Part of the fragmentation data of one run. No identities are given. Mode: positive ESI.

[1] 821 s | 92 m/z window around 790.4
751.7169 46
742.7389 60
737.6044 40
722.6080 89
710.6542 47
707.6545 61
707.5487 39
699.6277 46
692.6962 39
689.6127 58
686.6274 44
672.5198 38
665.6848 43
664.6809 55
663.6799 100
655.6965 43
650.6107 71
648.6108 42
642.7360 42
642.6642 40
626.7031 69
618.6832 41
614.6313 48
602.7327 54
594.6631 52
568.6300 44
550.7194 65
442.7970 39

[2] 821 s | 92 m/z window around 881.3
922.0234 54
830.5326 61
818.6682 40
813.6129 61
812.5997 47
811.5472 47
790.5648 56
771.6191 46
768.6104 59
750.1621 45
749.4968 48
744.6315 64
732.5724 70
732.1584 57
717.6931 44
713.6337 57
708.5969 56
705.6195 88
702.6896 50
692.5806 50
684.7243 49
673.6329 43
660.6027 100
642.6577 42
636.6185 54
631.6172 47
628.6488 47
598.7869 52

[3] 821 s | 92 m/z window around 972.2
1080.4979 54
870.4997 68
860.7216 77
852.6301 86
844.4776 57
841.6368 57
840.5656 52
839.7942 71
834.5544 76
829.5332 66
828.6315 71
827.6651 66
805.5173 65
801.5483 93
800.7930 93
797.4126 74
791.5955 69
778.6433 55
770.4882 64
764.6092 100
748.6473 81
741.7615 72
731.5695 80
729.5219 53
708.4923 79
691.6656 52
653.6375 67
627.9641 74

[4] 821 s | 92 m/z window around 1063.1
1014.8482 39
1000.5600 47
976.5135 61
975.6930 38
945.5768 45
942.5975 53
919.5390 52
919.4985 60
915.4587 78
894.5128 51
864.6052 72
862.3602 65
861.4655 50
860.8041 43
859.5292 58
857.5466 50
855.5421 57
853.3726 65
847.5773 100
836.5844 43
830.6783 71
825.4933 49
808.7109 42
808.6602 52
808.5974 70
807.5035 42
783.6915 41
775.5231 75

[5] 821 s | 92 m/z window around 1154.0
1129.4849 40
1063.6384 78
1035.3811 39
1024.3910 100
1016.4035 38
1004.3996 53
999.4786 38
996.5571 38
993.3941 38
989.4497 38
968.5666 56
961.2551 75
956.5041 45
943.4792 44
940.4195 81
934.4832 44
913.4486 58
911.5608 51
910.5328 65
893.4957 47
890.4645 65
885.6224 72
864.5636 57
862.3973 49
848.6243 49
824.8942 55
747.7024 66
688.5902 63

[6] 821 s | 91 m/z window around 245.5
281.0517 17
279.1542 28
273.9517 15
273.1637 9
271.9539 78
271.1862 8
269.9557 100
267.1710 8
253.2591 12
240.9097 11
239.0856 19
238.9113 12
230.8893 10
227.1631 9
223.9854 29
223.0602 38
221.1518 8
217.1054 25
214.9155 15
208.9425 10
208.0336 10
207.0280 14
205.0822 21
190.9362 12
182.9567 25
181.0223 8
149.0206 27
137.9612 10

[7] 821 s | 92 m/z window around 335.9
371.0951 4
360.8867 8
358.8835 4
355.0683 5
342.3700 13
337.2325 4
335.2125 4
333.2042 3
321.2369 6
319.2207 4
313.9012 5
312.2682 18
311.2649 100
309.2001 4
308.0827 3
302.1396 5
301.1375 29
300.8736 3
300.0631 3
299.0751 7
299.0572 4
298.0811 9
297.0803 30
283.0443 7
282.0491 12
281.0475 44

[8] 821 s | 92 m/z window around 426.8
450.7783 26
449.7852 100
445.7943 44
445.1131 24
443.7982 42
442.7979 29
441.7986 79
430.8804 55
429.0829 32
427.7600 29
421.3231 50
419.2350 28
414.2565 26
413.8083 47
413.2573 31
399.3401 33
393.2957 39
388.2674 31
385.2304 39
371.7871 31
367.8175 25
360.8812 46
343.0111 27
341.0161 32
288.9155 24
255.1915 28
214.9160 36
129.0525 24

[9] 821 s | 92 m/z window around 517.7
486.8171 12
483.8183 7
482.8211 12
480.8273 7
467.7998 9
463.8072 16
460.8119 10
459.8101 17
453.7816 6
450.7885 7
449.7884 53
447.7948 17
446.7945 27
445.7934 93
443.7961 33
442.7990 44
441.7987 100
439.8034 11
417.8067 6
414.8063 6
413.8001 7
404.7927 14
399.7865 6
372.7900 7
371.7940 26
369.7957 7
367.7935 5
359.7958 6

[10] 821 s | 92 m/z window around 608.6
615.1321 55
610.1820 54
587.8339 68
574.6411 53
570.6723 53
566.7068 76
551.6545 56
546.7042 68
544.6392 56
539.7316 56
538.6703 56
519.6664 64
509.7075 86
503.7247 58
498.6911 54
497.7600 56
491.7329 58
486.9563 62
479.7551 57
478.8430 64
472.7236 57
468.8222 61
456.8615 56
441.7993 74
355.0799 64
355.0612 100
347.8060 69
288.9172 56

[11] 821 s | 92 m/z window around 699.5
679.8062 60
646.8731 47
645.7051 61
644.6353 53
637.7904 47
635.6783 46
634.6766 46
633.7690 49
629.6960 52
616.6336 57
615.5687 86
609.6894 60
598.6537 90
586.6360 50
582.6071 100
581.6769 50
580.8169 50
579.5822 55
570.7131 49
558.7272 63
551.6749 49
543.5936 48
530.8469 48
512.8131 83
512.7383 47
442.8092 46
429.0809 62
288.9151 53

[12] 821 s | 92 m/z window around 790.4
750.6229 50
740.5940 57
717.5868 59
714.6052 49
713.5844 84
707.5647 83
681.8894 54
681.7214 82
673.6940 51
673.5919 51
671.7210 81
670.6846 74
663.7451 67
662.6727 50
658.6695 67
652.6874 53
650.7066 50
642.7223 53
642.6106 66
632.5997 59
613.5554 52
611.6725 100
605.6385 58
604.6424 51
597.6829 51
593.6671 57
553.6360 55
418.8859 59

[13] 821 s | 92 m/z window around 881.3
922.0546 53
826.6480 100
777.8157 65
773.5660 56
760.6097 56
758.5893 80
756.6604 72
754.7127 64
753.6097 64
753.5283 48
749.7123 71
746.5576 55
742.5607 71
735.5375 83
733.6992 63
724.6093 47
714.5545 46
701.5556 77
698.6237 46
698.5746 54
690.7747 46
681.6125 53
661.6536 89
659.8811 56
651.5778 52
640.5118 51
633.6899 58
226.9493 48

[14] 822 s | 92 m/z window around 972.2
944.4556 56
889.5962 54
888.5832 54
875.5050 100
864.5257 57
858.5157 53
849.5113 91
830.5457 60
829.5969 52
822.5172 67
819.5192 56
807.4766 59
802.5111 70
787.6364 55
784.5533 51
774.6855 58
757.5955 54
743.5714 50
738.6729 64
734.6677 70
734.5801 63
732.6364 49
730.6572 49
713.5352 56
697.5403 62
685.5267 61
638.7288 59
635.7101 52

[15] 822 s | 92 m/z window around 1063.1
987.3336 56
984.7186 56
982.7122 100
972.4877 66
961.4304 55
934.5078 76
912.8406 54
907.4728 64
900.6467 96
897.4968 53
888.5765 63
873.4846 52
871.4685 52
868.4136 52
865.4095 94
860.5599 83
844.6304 62
824.6048 92
821.5629 76
819.6600 91
808.5584 60
804.7051 60
800.6251 75
763.7697 69
760.5323 68
759.6263 68
746.6957 73
742.5396 77

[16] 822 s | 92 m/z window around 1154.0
1089.3759 53
1071.3159 53
1047.5760 78
1021.5195 52
1009.5494 87
1007.4406 51
980.4286 51
978.4332 51
976.5891 50
964.3567 90
963.4846 70
958.5585 100
957.5044 60
957.4283 50
952.5090 75
947.4632 89
936.4708 69
926.6268 59
924.4482 49
895.5604 48
865.4881 67
864.6289 71
854.5905 76
841.4463 66
787.5670 54
778.6543 95
777.5298 72
226.9427 68

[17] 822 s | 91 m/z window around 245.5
281.0473 23
279.1560 40
273.9507 21
273.1637 13
271.9551 93
271.1832 12
271.0843 9
269.9543 100
267.0575 10
253.2600 12
240.9097 14
239.0847 22
238.9117 16
230.8897 11
227.1618 11
223.9856 30
223.0612 49
217.1055 25
215.1234 14
214.9152 20
208.9449 10
207.0292 17
205.0845 23
190.9357 12
182.9590 36
181.0217 11
149.0198 28
137.9615 10

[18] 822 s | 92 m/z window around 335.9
371.3126 7
371.0992 8
362.8792 8
360.8834 16
358.8896 10
355.0663 8
351.2122 9
343.3707 7
342.3693 22
335.2143 8
327.0388 7
321.2341 12
319.2218 9
313.9036 14
312.2674 16
311.2650 96
309.1997 9
308.0857 11
302.1414 11
301.1377 57
299.0741 16
299.0540 7
298.0795 13
297.0778 59
283.0451 15
282.0490 23
281.0475 100
258.8609 8

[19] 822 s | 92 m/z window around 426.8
467.1045 26
459.8057 26
454.7942 26
453.7785 25
449.7849 100
445.7970 77
445.1147 26
443.7990 34
441.7953 91
439.7989 27
437.3114 27
434.8775 30
433.2174 25
431.8083 26
430.8854 45
429.0869 53
425.2152 52
421.3259 45
419.2350 76
413.8042 34
412.8080 28
404.7901 56
402.0274 24
393.2949 55
372.7897 32
371.7967 44
255.1930 27
214.9122 34

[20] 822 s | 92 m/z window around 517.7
487.8231 6
486.8173 14
483.8252 7
482.8214 13
467.7922 5
464.8071 7
463.8043 14
460.8089 5
459.8069 20
451.7923 5
450.7849 7
449.7908 45
447.7929 18
446.7897 32
445.7924 91
444.8002 8
443.7972 29
442.7999 36
441.7974 100
439.8004 14
417.7998 5
413.8045 5
404.7889 14
372.7942 5
371.7919 25
369.7964 5
367.8024 5
359.7913 5

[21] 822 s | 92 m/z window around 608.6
616.1573 69
612.1838 50
609.2851 74
607.2472 47
583.1398 67
582.7087 59
567.7426 51
565.6669 61
559.7393 51
559.1631 48
558.7105 61
556.7783 53
534.7037 87
530.7858 86
522.8177 83
514.7665 49
509.7603 53
503.8338 50
503.7527 48
485.7034 66
468.8007 49
444.8857 54
441.7958 79
356.0650 70
355.0624 100
347.8192 52
281.0486 52
214.9115 55

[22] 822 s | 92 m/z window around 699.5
672.9312 51
653.6624 79
652.8154 57
644.7454 57
623.8391 74
622.6660 56
620.6371 62
612.6362 83
607.6718 58
602.7327 52
602.6566 61
600.7344 55
596.7094 54
594.6772 63
594.5751 60
593.6545 54
591.6571 51
578.6357 63
572.6194 59
564.8127 53
562.8154 100
556.6749 99
553.6464 52
552.7178 52
545.7490 70
533.7829 52
474.7679 54
288.9186 53

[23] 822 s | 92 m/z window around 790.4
728.8463 59
724.6042 92
714.8141 58
706.6093 54
689.6075 100
688.5870 64
684.5973 53
679.7592 64
677.6280 57
675.6843 57
664.6085 63
658.6372 66
658.5891 70
657.7513 49
655.7286 52
652.6180 49
650.5953 49
646.5671 55
641.6556 55
638.6903 69
617.6424 61
604.8056 54
594.6802 60
582.6110 53
574.5812 52
570.8892 58
495.6879 54
355.0632 51

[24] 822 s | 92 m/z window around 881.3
795.7099 65
784.5343 50
781.7832 50
780.6645 50
778.6156 57
774.5982 100
749.6542 53
746.5422 60
741.6198 49
737.5787 63
734.6721 52
734.4780 52
725.5534 62
716.5536 55
709.7093 48
702.7195 61
698.5947 47
697.5372 81
691.5811 67
689.6462 54
684.4797 47
671.9315 60
670.6580 66
651.5314 59
644.5261 52
642.7108 65
611.7997 63
608.1353 51

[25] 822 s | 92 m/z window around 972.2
900.5483 63
884.7920 74
883.5930 55
881.7020 58
869.4814 85
851.8571 61
849.5263 69
842.5861 61
840.5775 61
824.3596 53
813.6166 67
796.7266 100
796.5063 52
793.4633 96
783.7203 66
755.8345 54
751.8360 58
742.6531 50
736.5309 50
736.4737 64
735.6812 64
734.5693 50
707.6213 87
692.6053 52
686.5922 55
655.5740 67
649.6973 60
585.6946 64

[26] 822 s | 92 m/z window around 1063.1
974.5502 69
963.5010 55
942.5226 59
935.4748 81
929.5137 68
915.6171 94
907.4916 94
902.4926 53
896.4902 53
894.5129 53
890.6843 71
889.5446 57
889.4703 71
878.5076 79
848.5641 69
838.5693 64
832.5085 64
829.4884 77
825.6362 68
824.6378 59
822.8925 64
793.4139 100
791.6229 62
781.5024 66
778.5470 62
776.5165 74
755.5450 57
738.6286 56

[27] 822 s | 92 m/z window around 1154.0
1146.7419 70
1087.5027 46
1035.2949 67
1006.5991 51
1006.3666 44
999.4516 66
982.4860 98
978.4143 43
976.5460 43
972.4141 43
962.4177 65
961.3954 64
955.7069 100
954.3719 43
943.4015 57
940.4662 57
911.5286 52
903.5434 42
902.4462 42
899.4467 52
892.4454 41
866.4001 41
857.5846 54
857.4859 74
848.6690 61
841.5489 60
822.5440 40
819.0557 40

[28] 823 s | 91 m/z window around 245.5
281.0476 19
279.1571 22
273.9531 19
271.9538 96
271.1875 9
269.9549 100
267.1751 9
240.9070 8
239.0857 20
238.9130 13
230.8846 13
227.1603 12
225.0551 8
223.9851 29
223.0607 41
219.8948 11
217.1027 17
214.9149 18
213.1812 7
208.9408 12
207.0280 14
205.0839 15
190.9407 14
182.9593 35
181.0220 10
155.0022 7
149.0197 22
137.9613 9

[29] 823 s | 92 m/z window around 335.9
371.3124 9
371.0993 11
360.8854 11
358.8881 10
355.0642 7
351.2058 7
342.3685 13
333.1975 6
321.2354 6
319.2236 10
313.9005 16
312.2715 7
311.2654 49
309.2010 7
308.0858 10
302.1420 10
301.1376 58
300.8753 7
300.0617 9
299.0741 20
299.0545 7
298.0793 16
297.0796 65
283.0475 19
282.0514 22
281.0484 100
272.8765 8
254.0798 9

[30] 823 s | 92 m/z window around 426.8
467.8054 27
449.7856 98
445.7938 74
445.1141 35
442.7982 36
441.7968 69
437.7509 25
430.8846 51
425.2136 42
421.3185 33
419.2377 100
414.8556 28
413.2537 28
404.7902 46
401.2350 29
399.8003 25
399.3380 35
396.7886 29
393.2926 27
392.8212 29
371.7891 43
356.8088 29
347.8122 25
343.0202 38
327.8398 26
255.1949 32
214.9156 46
149.0216 26

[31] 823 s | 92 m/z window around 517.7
541.1199 4
486.8206 12
483.8289 8
482.8250 20
463.8025 12
461.8114 4
460.8082 5
459.8107 12
453.7759 7
451.7840 5
450.7873 6
449.8088 7
449.7855 26
447.7951 13
446.7975 21
445.7964 77
444.7972 5
443.7989 30
442.7980 33
441.7983 100
439.8059 12
413.8072 6
404.7896 12
400.8123 4
372.7973 6
371.8085 9
371.7925 17
367.7995 5

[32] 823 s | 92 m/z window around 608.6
594.7427 51
591.7539 47
566.7422 77
549.7217 49
542.7546 71
539.8005 71
537.7205 53
536.7444 73
530.6045 53
525.6807 46
523.8185 74
518.7571 46
510.7414 67
502.7695 56
501.7335 56
491.7291 51
478.8632 59
476.7431 63
473.7729 54
472.8737 50
469.7495 48
458.7834 66
455.8100 45
454.8109 49
435.7412 50
355.0602 100
350.8916 50
288.9227 58

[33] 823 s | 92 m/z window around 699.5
689.1592 80
677.7028 76
643.7159 60
635.6211 100
620.5994 66
619.6283 69
614.6646 72
611.6579 59
610.7885 85
608.6650 72
604.6528 94
597.6583 65
596.7213 65
595.6588 90
592.6049 64
588.8278 71
581.6273 57
574.7374 57
574.6940 67
568.7018 69
564.6892 57
564.6066 75
554.8160 69
535.6915 80
524.8207 61
524.6535 97
510.7548 72
494.7639 71

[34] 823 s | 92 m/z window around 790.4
737.6559 58
732.9571 65
730.5960 57
724.1212 64
716.8232 53
716.7368 71
716.6269 50
714.6084 57
699.6940 63
685.6439 97
684.5912 63
677.6013 62
668.7942 62
667.6743 55
661.6116 62
655.6664 54
648.5852 51
643.6286 54
638.6111 87
636.6005 54
635.6459 60
629.6462 100
620.1237 93
586.6762 58
582.7438 83
571.8146 51
556.7062 50
288.9198 54

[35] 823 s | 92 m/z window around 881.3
1162.6752 47
831.6081 48
817.7789 47
816.7712 63
810.5461 63
801.3958 62
788.3929 62
783.6102 62
776.5109 69
772.5024 61
770.4921 53
763.5654 76
761.5426 61
755.5883 68
752.6360 60
751.5931 68
746.5628 75
729.5734 89
718.8174 74
717.5937 66
702.6156 66
701.9359 58
690.6450 51
684.7193 54
674.7043 100
638.6165 49
630.6333 55
597.7630 54

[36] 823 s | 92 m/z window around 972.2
1146.3508 54
931.4361 49
887.6010 48
878.6013 57
877.4915 76
867.4327 47
862.5217 66
851.5956 75
846.4478 47
842.4280 56
835.6508 56
821.5179 55
818.4517 64
808.6239 55
804.5436 73
802.5571 73
801.6602 64
800.7595 100
797.6115 54
793.4662 63
789.4820 54
766.4865 67
748.5590 70
706.6996 68
676.6176 96
616.7379 48
568.7644 57
288.9146 87

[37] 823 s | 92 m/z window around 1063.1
986.4708 66
954.5534 48
948.4929 56
923.3444 48
911.5405 47
900.5957 70
895.5496 62
886.7184 54
883.7016 58
881.4841 46
879.6007 46
874.4429 46
869.5206 100
863.4830 100
857.5979 61
848.4224 61
844.4524 45
836.5056 68
834.5849 60
826.5453 52
825.4697 56
809.4688 52
791.5566 55
783.6145 58
748.6614 57
747.7660 78
739.6927 78
650.6398 60

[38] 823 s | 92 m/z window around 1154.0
1050.4106 59
1048.7943 49
1042.4161 49
1022.3903 48
989.5543 47
982.5776 47
976.5208 94
971.7146 47
962.4188 47
962.3809 84
958.5277 47
944.7618 56
932.3582 55
930.5291 55
928.4254 74
921.5160 55
912.3884 46
911.7077 46
906.5449 100
899.5992 45
888.4736 72
880.4003 45
879.4796 54
875.4381 63
870.4775 71
866.4547 71
862.6165 62
680.6316 55

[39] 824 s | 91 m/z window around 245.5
281.0497 22
279.1559 22
273.9518 19
273.1656 8
271.9524 98
271.1854 8
271.0837 8
269.9553 100
267.0587 8
240.9095 9
239.0863 15
238.9109 11
230.8874 12
223.9859 26
223.0620 36
219.8959 8
217.1049 20
215.1242 9
214.9128 19
209.1538 8
208.9399 12
207.0284 15
205.0826 16
190.9385 12
182.9589 34
181.0215 9
149.0213 23
137.9624 10

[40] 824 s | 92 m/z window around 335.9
371.0942 9
360.8864 15
358.8876 12
356.2892 8
355.0696 12
351.2092 9
340.3546 10
337.2286 8
335.2138 9
333.1985 8
321.2355 9
319.2188 11
313.8988 16
311.2681 28
309.1993 8
308.0820 10
302.1435 8
301.1385 60
300.8707 8
299.0683 26
298.0790 19
297.0784 65
283.0464 17
282.0495 22
281.0477 100
272.8809 10
258.8564 8
214.9147 8

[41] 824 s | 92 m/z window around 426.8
467.8043 15
449.7856 40
446.7846 20
446.1096 19
445.7888 38
445.1209 25
441.7954 56
437.4662 17
434.8837 20
432.8906 23
428.8918 24
427.1034 21
425.2084 19
421.3255 28
420.2357 22
419.2397 100
404.7896 16
403.8242 15
401.2321 26
399.3445 29
399.1782 16
393.3000 30
371.7896 28
255.1939 17
214.9151 19
208.9507 17
149.0178 18
129.0515 16

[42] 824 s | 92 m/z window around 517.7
490.8123 7
487.8158 5
486.8192 17
484.8214 7
482.8253 15
467.7942 5
463.8070 14
460.8085 9
459.8243 6
459.8053 11
453.7772 8
451.7840 6
450.7934 7
449.7867 44
447.7943 17
446.7915 20
445.7918 82
444.8021 5
443.7954 24
442.7970 34
441.7979 100
439.8048 15
415.8055 5
404.7849 10
372.7899 8
371.7903 23
359.7936 6
281.0504 6

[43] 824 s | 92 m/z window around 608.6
616.5923 43
595.9238 61
566.7583 44
554.7331 43
552.6989 45
551.6536 50
546.7650 45
544.7499 61
543.6492 47
530.6727 62
529.7682 62
527.7075 47
515.7827 48
514.7506 59
511.6789 57
503.6464 48
500.7840 43
498.7455 47
497.7233 62
487.7448 45
481.7323 44
475.7043 55
442.8027 45
441.7913 77
415.0122 47
356.0698 55
355.0662 100
288.9190 66

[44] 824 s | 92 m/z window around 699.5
689.1530 43
670.7198 48
670.6536 77
636.6973 95
633.7045 46
628.6258 51
626.6819 97
623.6824 46
616.6603 51
616.6190 66
611.7997 46
611.6763 46
606.6556 45
599.6619 45
597.6542 100
584.6806 45
581.6419 44
580.7087 49
572.7608 44
570.9061 68
568.6078 44
566.7051 63
560.6703 44
552.7373 53
550.7391 43
548.7535 43
493.7768 45
288.9174 56

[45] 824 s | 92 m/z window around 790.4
746.6005 59
736.6605 58
719.7471 58
716.6354 61
710.7079 69
708.6633 61
701.6437 61
695.6992 83
695.6599 61
692.5597 98
688.6232 68
684.6993 68
673.5270 67
671.5930 67
666.5960 100
663.6860 67
650.6105 66
649.5931 58
648.3807 66
637.6722 65
636.5715 94
626.6898 90
618.6411 64
587.6370 63
552.1737 61
542.7006 60
506.8126 58
226.9404 67

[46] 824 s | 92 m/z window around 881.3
922.0057 59
864.7640 46
821.5395 67
767.6196 58
766.6724 65
766.4683 43
766.3905 43
752.6989 100
747.5537 68
739.4380 50
735.7708 42
732.6332 70
725.6753 56
703.4602 55
699.6270 96
698.1865 62
696.7697 48
694.5634 51
686.6267 89
676.5946 61
654.5784 60
640.8040 59
636.7044 46
635.6877 98
635.6364 52
610.6740 51
602.6818 58
593.7382 51

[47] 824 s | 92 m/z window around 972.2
912.8087 64
897.6176 47
890.5272 79
867.6221 54
857.5148 46
853.4913 58
851.5129 100
848.5436 92
842.6172 61
838.4515 69
831.6608 68
816.6700 60
813.5126 56
801.5374 67
800.8187 60
797.6166 56
782.5334 66
764.5934 66
731.7820 50
728.4711 57
702.5442 56
697.5521 63
694.4633 56
684.6855 52
681.6224 55
678.5661 48
671.6713 55
669.6273 55

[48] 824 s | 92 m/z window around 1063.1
992.5088 55
991.3632 55
974.4232 55
957.4205 87
928.6577 75
922.5826 64
919.4962 75
914.6248 64
913.5502 75
907.4543 74
904.6348 95
898.4408 74
893.5382 100
891.5312 84
878.9083 63
869.5491 62
867.4349 93
859.4776 83
855.5830 62
844.6154 72
843.4567 61
837.5225 71
821.1088 91
796.5100 70
777.5107 59
756.6716 87
754.7250 58
733.6124 76

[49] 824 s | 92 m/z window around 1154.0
1192.4515 44
1084.5917 42
1081.5643 42
1068.4757 42
1026.5787 58
1016.3182 57
1006.4103 49
987.3976 57
986.4897 57
985.4424 65
983.4133 73
972.6201 48
935.5326 47
925.6567 63
925.4678 70
890.5625 46
883.5236 46
860.5958 53
859.4848 83
845.4013 60
842.6517 78
842.4251 52
834.7510 52
829.4827 100
812.6216 44
761.7089 57
758.6894 46
288.9119 44

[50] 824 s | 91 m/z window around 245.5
281.0496 19
279.1567 30
273.9510 21
271.9527 81
271.1884 8
269.9554 100
267.1733 8
267.0589 8
240.9157 10
239.0877 20
238.9129 13
230.8887 11
224.1248 9
223.9851 29
223.0596 39
219.8933 9
217.1034 22
215.1220 9
214.9144 16
213.1806 8
208.9387 10
208.0321 8
207.0289 15
205.0822 20
201.0067 8
190.9388 14
182.9582 36
149.0204 26

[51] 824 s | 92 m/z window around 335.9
371.3148 9
371.0976 12
360.8832 19
358.8873 13
356.2872 6
355.0691 11
351.2127 11
341.3640 7
340.3536 22
335.2139 7
333.1981 7
321.2335 9
319.2223 9
313.9021 15
311.2622 13
309.2005 7
308.0869 9
302.1417 9
301.1381 61
299.0629 24
298.0781 22
297.0796 72
295.2237 7
283.0474 17
282.0475 28
281.0484 100
272.8770 8
258.8618 9

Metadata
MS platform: TripleTOF 6600
